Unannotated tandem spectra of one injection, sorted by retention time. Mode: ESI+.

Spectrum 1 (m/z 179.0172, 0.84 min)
- MEDIUM (5-20%): 102.000, 142.978, 145.962, 155.032, 157.020
- STRONG (20-50%): 159.002
- VERY STRONG (above 50% of base peak): 101.003

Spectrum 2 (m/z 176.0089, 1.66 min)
- MEDIUM (5-20%): 86.002, 91.054, 96.000, 110.146, 118.002, 125.010, 146.011
- STRONG (20-50%): 116.006
- VERY STRONG (above 50% of base peak): 95.011, 104.013

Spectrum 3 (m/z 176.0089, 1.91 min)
- MEDIUM (5-20%): 87.001, 88.001, 96.010, 97.000, 146.010
- STRONG (20-50%): 86.005, 104.013, 116.006, 125.011
- VERY STRONG (above 50% of base peak): 95.008

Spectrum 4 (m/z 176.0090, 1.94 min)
- MEDIUM (5-20%): 86.002, 88.003, 96.001, 96.083, 103.987, 107.000, 125.011
- STRONG (20-50%): 104.014, 116.005
- VERY STRONG (above 50% of base peak): 95.009

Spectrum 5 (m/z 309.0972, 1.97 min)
- MEDIUM (5-20%): 91.052, 92.053, 127.040, 131.052, 148.048, 152.948, 170.960, 190.969
- STRONG (20-50%): 119.050
- VERY STRONG (above 50% of base peak): 147.045

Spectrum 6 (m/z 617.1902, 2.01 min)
- WEAK (below 5%): 149.056, 165.058
- MEDIUM (5-20%): 119.048, 135.044, 148.048, 195.064, 291.086, 309.100
- STRONG (20-50%): 177.054
- VERY STRONG (above 50% of base peak): 147.044

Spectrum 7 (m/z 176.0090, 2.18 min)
- MEDIUM (5-20%): 86.002, 86.993, 95.999, 97.997, 103.996, 125.010, 146.010
- STRONG (20-50%): 104.015, 116.005
- VERY STRONG (above 50% of base peak): 95.009

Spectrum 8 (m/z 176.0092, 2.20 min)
- MEDIUM (5-20%): 86.002, 97.002, 102.952, 108.001, 108.995, 113.021, 125.010
- STRONG (20-50%): 116.005
- VERY STRONG (above 50% of base peak): 95.010, 104.014

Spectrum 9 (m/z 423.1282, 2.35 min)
- MEDIUM (5-20%): 121.028, 123.009, 140.005, 201.044, 223.061, 227.056, 319.085, 392.104
- VERY STRONG (above 50% of base peak): 245.068, 391.102

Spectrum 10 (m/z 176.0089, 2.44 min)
- MEDIUM (5-20%): 77.984, 102.952, 107.991, 125.012, 146.010
- STRONG (20-50%): 86.004, 96.002, 116.006
- VERY STRONG (above 50% of base peak): 95.008, 104.015

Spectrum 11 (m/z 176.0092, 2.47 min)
- MEDIUM (5-20%): 77.988, 86.992, 96.004, 118.000, 125.016, 146.009
- STRONG (20-50%): 86.004, 104.014, 116.006
- VERY STRONG (above 50% of base peak): 95.009

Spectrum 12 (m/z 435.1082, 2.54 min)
- WEAK (below 5%): 131.048, 152.059, 153.069, 157.063, 171.083, 182.072, 197.059
- MEDIUM (5-20%): 181.066, 200.079
- VERY STRONG (above 50% of base peak): 199.076

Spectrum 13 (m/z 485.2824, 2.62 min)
- WEAK (below 5%): 107.084, 166.071, 216.125, 256.137, 263.111, 273.154, 368.702
- MEDIUM (5-20%): 255.141
- STRONG (20-50%): 253.142
- VERY STRONG (above 50% of base peak): 254.142

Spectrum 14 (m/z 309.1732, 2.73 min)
- MEDIUM (5-20%): 74.932, 95.078, 98.989, 106.068, 107.087, 132.102, 170.958, 177.126, 213.145
- VERY STRONG (above 50% of base peak): 79.021

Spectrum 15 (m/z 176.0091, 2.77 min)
- MEDIUM (5-20%): 74.979, 86.003, 86.992, 105.015, 109.989
- STRONG (20-50%): 95.999, 104.014, 116.005, 125.011
- VERY STRONG (above 50% of base peak): 95.008

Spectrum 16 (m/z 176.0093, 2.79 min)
- MEDIUM (5-20%): 76.991, 86.994, 96.007, 98.986, 125.011, 146.009
- STRONG (20-50%): 86.005, 116.007
- VERY STRONG (above 50% of base peak): 95.009, 104.014

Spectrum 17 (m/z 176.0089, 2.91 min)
- MEDIUM (5-20%): 80.971, 86.096, 95.998, 116.005, 125.011, 137.004, 146.010
- STRONG (20-50%): 86.004
- VERY STRONG (above 50% of base peak): 95.009, 104.014

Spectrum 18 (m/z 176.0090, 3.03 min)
- MEDIUM (5-20%): 77.001, 86.999, 95.112, 95.998, 126.009
- STRONG (20-50%): 86.002, 116.006, 125.009
- VERY STRONG (above 50% of base peak): 95.007, 104.013

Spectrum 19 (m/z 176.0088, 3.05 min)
- WEAK (below 5%): 116.970
- MEDIUM (5-20%): 78.996, 95.997, 97.004, 108.001
- STRONG (20-50%): 86.002, 116.007, 125.009
- VERY STRONG (above 50% of base peak): 95.009, 104.012

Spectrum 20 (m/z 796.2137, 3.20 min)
- WEAK (below 5%): 241.055, 357.096, 378.053, 381.060, 602.659
- MEDIUM (5-20%): 393.075, 409.101, 411.105, 602.158
- VERY STRONG (above 50% of base peak): 408.098

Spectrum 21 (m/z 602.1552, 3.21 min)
- WEAK (below 5%): 223.064, 233.043, 241.054, 299.049, 327.045, 357.099, 378.055
- MEDIUM (5-20%): 409.103
- STRONG (20-50%): 393.074
- VERY STRONG (above 50% of base peak): 408.099

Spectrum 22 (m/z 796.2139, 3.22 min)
- WEAK (below 5%): 241.055, 357.097, 378.053, 381.060
- MEDIUM (5-20%): 393.075, 409.101, 411.106, 602.159, 602.659
- VERY STRONG (above 50% of base peak): 408.098

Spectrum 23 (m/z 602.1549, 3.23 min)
- WEAK (below 5%): 223.061, 241.059, 299.054, 327.048, 329.104, 357.093, 378.066
- MEDIUM (5-20%): 393.074, 409.097
- VERY STRONG (above 50% of base peak): 408.098

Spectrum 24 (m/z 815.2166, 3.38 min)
- WEAK (below 5%): 173.907, 268.038, 381.059, 396.082, 411.022, 413.116, 427.102
- MEDIUM (5-20%): 223.061, 412.108
- VERY STRONG (above 50% of base peak): 411.107

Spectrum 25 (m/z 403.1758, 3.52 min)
- MEDIUM (5-20%): 135.042, 151.928, 226.220, 239.067, 270.088, 295.091, 296.103, 325.142
- STRONG (20-50%): 255.065
- VERY STRONG (above 50% of base peak): 269.081

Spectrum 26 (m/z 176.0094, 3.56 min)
- MEDIUM (5-20%): 86.002, 87.001, 96.001, 107.002, 127.024, 146.007
- VERY STRONG (above 50% of base peak): 95.008, 104.014, 116.005, 125.012

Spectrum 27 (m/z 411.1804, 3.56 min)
- STRONG (20-50%): 209.095, 281.086, 287.109, 291.114, 305.155, 309.143
- VERY STRONG (above 50% of base peak): 295.096, 333.147, 337.104, 351.151

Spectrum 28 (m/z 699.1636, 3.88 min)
- MEDIUM (5-20%): 261.043, 280.061, 321.051, 375.079, 417.069, 439.142
- STRONG (20-50%): 357.067
- VERY STRONG (above 50% of base peak): 279.054, 297.064, 339.058

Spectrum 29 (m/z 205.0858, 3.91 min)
- MEDIUM (5-20%): 116.061, 133.063, 141.080, 159.079, 161.062
- STRONG (20-50%): 162.068, 187.078, 190.068
- VERY STRONG (above 50% of base peak): 115.053, 205.083

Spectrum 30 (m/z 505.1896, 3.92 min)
- MEDIUM (5-20%): 79.021, 149.096, 159.080, 187.074, 190.060, 206.089, 223.099, 427.178
- VERY STRONG (above 50% of base peak): 177.091, 205.087

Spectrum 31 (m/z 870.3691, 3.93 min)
- WEAK (below 5%): 121.064, 149.097, 159.082, 178.094, 428.175
- MEDIUM (5-20%): 206.089, 223.096, 427.177
- STRONG (20-50%): 177.091
- VERY STRONG (above 50% of base peak): 205.087

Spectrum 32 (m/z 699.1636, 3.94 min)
- MEDIUM (5-20%): 280.061, 298.069, 315.079, 483.136
- STRONG (20-50%): 261.046, 417.072
- VERY STRONG (above 50% of base peak): 279.054, 297.066, 339.058, 357.066

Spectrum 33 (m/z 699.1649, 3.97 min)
- MEDIUM (5-20%): 298.065, 315.073, 321.046, 417.072, 483.125
- STRONG (20-50%): 261.043, 357.069
- VERY STRONG (above 50% of base peak): 279.055, 297.065, 339.057

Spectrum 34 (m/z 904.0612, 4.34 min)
- MEDIUM (5-20%): 347.025, 349.027, 386.993, 388.991, 407.045, 446.026, 447.017
- STRONG (20-50%): 444.027
- VERY STRONG (above 50% of base peak): 443.022, 445.019

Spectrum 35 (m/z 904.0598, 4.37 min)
- MEDIUM (5-20%): 347.023, 349.024, 381.049, 388.987, 407.042, 446.020, 447.015
- STRONG (20-50%): 444.023
- VERY STRONG (above 50% of base peak): 443.020, 445.017

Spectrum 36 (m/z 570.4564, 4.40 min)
- MEDIUM (5-20%): 87.047, 123.117, 177.114, 320.924, 368.346, 372.256, 553.449
- STRONG (20-50%): 89.062
- VERY STRONG (above 50% of base peak): 133.087, 371.232

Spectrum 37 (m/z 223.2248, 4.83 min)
- MEDIUM (5-20%): 91.059, 106.076, 108.088, 118.067, 120.094, 132.948, 149.134, 206.198
- STRONG (20-50%): 93.069
- VERY STRONG (above 50% of base peak): 150.136

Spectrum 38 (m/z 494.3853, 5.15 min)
- MEDIUM (5-20%): 296.335, 334.344, 362.382, 388.359, 390.375, 404.356, 416.357, 450.400
- STRONG (20-50%): 434.368
- VERY STRONG (above 50% of base peak): 494.384

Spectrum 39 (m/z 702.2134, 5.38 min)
- STRONG (20-50%): 91.057, 356.068, 429.084
- VERY STRONG (above 50% of base peak): 223.062, 225.041, 285.009, 299.063, 355.070, 359.028, 371.100

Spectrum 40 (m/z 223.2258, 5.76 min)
- MEDIUM (5-20%): 92.063, 96.945, 107.048, 121.099, 136.121, 149.134
- STRONG (20-50%): 93.071, 107.085, 108.088
- VERY STRONG (above 50% of base peak): 150.137

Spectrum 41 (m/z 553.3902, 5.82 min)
- WEAK (below 5%): 121.103, 263.202, 264.202, 281.880, 283.045, 284.979, 313.039
- MEDIUM (5-20%): 314.186
- VERY STRONG (above 50% of base peak): 313.182, 553.397

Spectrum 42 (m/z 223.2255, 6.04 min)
- STRONG (20-50%): 79.054, 93.070, 105.071, 106.074, 107.083, 108.087, 122.103
- VERY STRONG (above 50% of base peak): 149.132, 150.137, 206.198

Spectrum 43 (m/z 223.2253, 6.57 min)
- MEDIUM (5-20%): 94.077, 110.110, 122.104, 206.191, 208.044
- STRONG (20-50%): 91.053, 96.091, 149.132
- VERY STRONG (above 50% of base peak): 108.089, 150.136

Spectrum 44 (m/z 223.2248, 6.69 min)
- MEDIUM (5-20%): 83.087, 93.071
- STRONG (20-50%): 79.054, 82.076, 95.086, 108.091, 122.101, 149.134, 206.197
- VERY STRONG (above 50% of base peak): 150.135

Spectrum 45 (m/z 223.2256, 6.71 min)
- MEDIUM (5-20%): 106.072, 107.084, 124.122, 206.192
- STRONG (20-50%): 83.085, 93.069
- VERY STRONG (above 50% of base peak): 91.054, 108.088, 149.131, 150.136

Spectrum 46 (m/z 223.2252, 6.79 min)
- MEDIUM (5-20%): 93.070, 95.085, 107.086, 108.085, 123.119, 135.116
- STRONG (20-50%): 92.057, 149.131, 206.201
- VERY STRONG (above 50% of base peak): 150.137

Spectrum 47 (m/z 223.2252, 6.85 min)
- MEDIUM (5-20%): 82.073, 91.051, 92.058, 95.085, 122.103, 123.116, 149.133
- STRONG (20-50%): 121.101, 206.199
- VERY STRONG (above 50% of base peak): 150.134

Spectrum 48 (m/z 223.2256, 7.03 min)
- MEDIUM (5-20%): 91.053, 94.072, 105.046, 108.091, 124.120
- STRONG (20-50%): 93.071, 107.087, 149.134, 206.197
- VERY STRONG (above 50% of base peak): 150.138

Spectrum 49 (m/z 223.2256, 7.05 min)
- MEDIUM (5-20%): 93.071, 94.073, 95.085, 96.086, 107.085, 135.118
- STRONG (20-50%): 108.091, 149.133, 206.197
- VERY STRONG (above 50% of base peak): 150.138

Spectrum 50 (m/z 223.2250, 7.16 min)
- MEDIUM (5-20%): 77.039, 79.054, 107.087, 120.064
- STRONG (20-50%): 81.068, 93.070, 108.089
- VERY STRONG (above 50% of base peak): 149.134, 150.135, 206.200

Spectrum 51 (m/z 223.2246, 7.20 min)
- MEDIUM (5-20%): 107.085, 110.105, 122.105, 206.203, 223.225
- STRONG (20-50%): 93.070, 108.089, 136.121, 149.134
- VERY STRONG (above 50% of base peak): 150.138

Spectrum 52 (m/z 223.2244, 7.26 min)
- MEDIUM (5-20%): 120.064, 122.104
- STRONG (20-50%): 91.056, 93.071, 105.046, 107.085, 135.118, 149.133, 206.204
- VERY STRONG (above 50% of base peak): 150.136

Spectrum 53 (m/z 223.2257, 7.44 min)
- MEDIUM (5-20%): 107.088, 120.065, 121.104, 123.119
- STRONG (20-50%): 94.073, 105.046, 108.092, 206.204
- VERY STRONG (above 50% of base peak): 149.135, 150.137

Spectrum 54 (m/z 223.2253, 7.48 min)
- MEDIUM (5-20%): 93.071, 119.055, 151.140, 205.194, 223.223
- STRONG (20-50%): 91.056, 107.086, 149.132, 206.201
- VERY STRONG (above 50% of base peak): 150.137

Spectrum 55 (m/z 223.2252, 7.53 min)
- MEDIUM (5-20%): 91.055, 93.065, 106.048, 106.075, 108.087, 110.100, 119.062, 206.198
- STRONG (20-50%): 149.131
- VERY STRONG (above 50% of base peak): 150.137

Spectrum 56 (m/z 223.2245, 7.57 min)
- MEDIUM (5-20%): 79.057, 81.067, 92.059
- STRONG (20-50%): 91.054, 108.085, 122.105, 149.135, 206.199, 223.225
- VERY STRONG (above 50% of base peak): 150.135

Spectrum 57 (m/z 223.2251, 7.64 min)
- MEDIUM (5-20%): 92.057, 94.075
- STRONG (20-50%): 91.053, 93.071, 105.071, 109.095, 164.153, 205.195
- VERY STRONG (above 50% of base peak): 149.131, 150.136

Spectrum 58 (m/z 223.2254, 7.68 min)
- MEDIUM (5-20%): 94.074, 98.111, 105.044, 105.070, 108.088, 110.104, 119.083, 123.114, 135.117
- VERY STRONG (above 50% of base peak): 150.134

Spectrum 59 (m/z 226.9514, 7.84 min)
- MEDIUM (5-20%): 78.950, 93.942, 100.967, 145.956, 163.965, 179.990
- STRONG (20-50%): 117.979, 119.975
- VERY STRONG (above 50% of base peak): 116.972, 118.968

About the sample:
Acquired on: Maxis II HD Bruker q-TOF
Preparation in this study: Pooled pure compounds per plate column, analysed by LC-ESI-MS/MS on a Maxis II HD Bruker q-TOF in positive mode with one LC method.
Study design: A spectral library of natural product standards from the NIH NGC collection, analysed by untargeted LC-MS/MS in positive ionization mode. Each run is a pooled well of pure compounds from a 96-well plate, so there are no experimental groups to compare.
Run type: standard
Material: 5-(hydroxymethyl)-3-(1-hydroxy-4-methylhexyl)oxolan-2-one
Title: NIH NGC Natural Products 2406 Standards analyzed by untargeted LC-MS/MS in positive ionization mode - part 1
